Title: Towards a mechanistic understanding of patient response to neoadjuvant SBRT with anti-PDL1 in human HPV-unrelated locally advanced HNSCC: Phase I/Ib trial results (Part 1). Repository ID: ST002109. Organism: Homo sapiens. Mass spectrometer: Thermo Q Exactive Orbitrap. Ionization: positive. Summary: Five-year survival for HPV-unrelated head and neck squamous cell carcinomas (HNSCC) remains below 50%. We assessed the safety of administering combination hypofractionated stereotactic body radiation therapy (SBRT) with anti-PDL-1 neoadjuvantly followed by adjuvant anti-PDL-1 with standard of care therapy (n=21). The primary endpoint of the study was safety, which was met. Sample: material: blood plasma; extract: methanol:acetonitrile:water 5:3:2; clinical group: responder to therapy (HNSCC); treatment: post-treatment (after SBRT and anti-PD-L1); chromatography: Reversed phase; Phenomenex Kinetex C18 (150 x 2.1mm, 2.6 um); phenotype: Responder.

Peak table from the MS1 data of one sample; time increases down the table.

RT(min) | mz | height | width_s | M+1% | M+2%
0.69 | 266.838 | 6.1e4 | 2 | - | -
0.69 | 144.138 | 5.8e4 | 12 | - | -
0.70 | 240.925 | 1.1e5 | 5 | - | -
0.70 | 246.854 | 8.4e4 | 2 | - | -
0.70 | 157.061 | 4.7e4 | 4 | - | -
0.70 | 131.011 | 2.0e5 | 5 | - | -
0.70 | 382.865 | 7.8e4 | 3 | - | -
0.70 | 181.999 | 5.1e4 | 4 | - | -
0.70 | 158.981 | 5.0e4 | 5 | - | -
0.70 | 130.123 | 4.7e4 | 10 | - | -
0.70 | 119.942 | 4.3e4 | 4 | - | -
0.71 | 183.996 | 5.7e4 | 4 | - | -
0.71 | 157.086 | 4.4e4 | 1 | - | -
0.71 | 148.088 | 3.5e4 | 5 | - | -
0.72 | 84.056 | 2.2e5 | 66 | - | -
0.72 | 120.966 | 1.6e5 | 6 | - | -
0.72 | 218.984 | 1.3e5 | 6 | - | -
0.72 | 115.958 | 5.5e4 | 3 | - | -
0.72 | 121.940 | 4.9e4 | 4 | - | -
0.72 | 112.087 | 4.3e4 | 5 | - | -
0.72 | 188.035 | 4.2e4 | 2 | - | -
0.72 | 182.104 | 4.2e4 | 2 | - | -
0.72 | 196.126 | 4.1e4 | 4 | - | -
0.72 | 116.011 | 4.0e4 | 2 | - | -
0.72 | 177.039 | 3.9e4 | 4 | - | -
0.72 | 184.061 | 3.9e4 | 6 | - | -
0.72 | 134.045 | 3.2e4 | 2 | - | -
0.72 | 154.123 | 2.9e4 | 5 | - | -
0.73 | 156.984 | 1.3e5 | 6 | - | -
0.73 | 120.024 | 2.7e4 | 3 | - | -
0.73 | 165.091 | 4.0e4 | 1 | - | -
0.73 | 200.201 | 3.7e4 | 4 | - | -
0.73 | 85.040 | 3.5e4 | 5 | - | -
0.73 | 193.122 | 3.5e4 | 3 | - | -
0.74 | 165.031 | 2.0e5 | 69 | - | -
0.74 | 201.984 | 1.5e5 | 5 | - | -
0.74 | 519.139 | 1.1e5 | 16 | - | -
0.74 | 158.154 | 7.0e4 | 9 | - | -
0.74 | 187.071 | 5.8e4 | 18 | - | -
0.74 | 200.972 | 5.2e4 | 7 | - | -
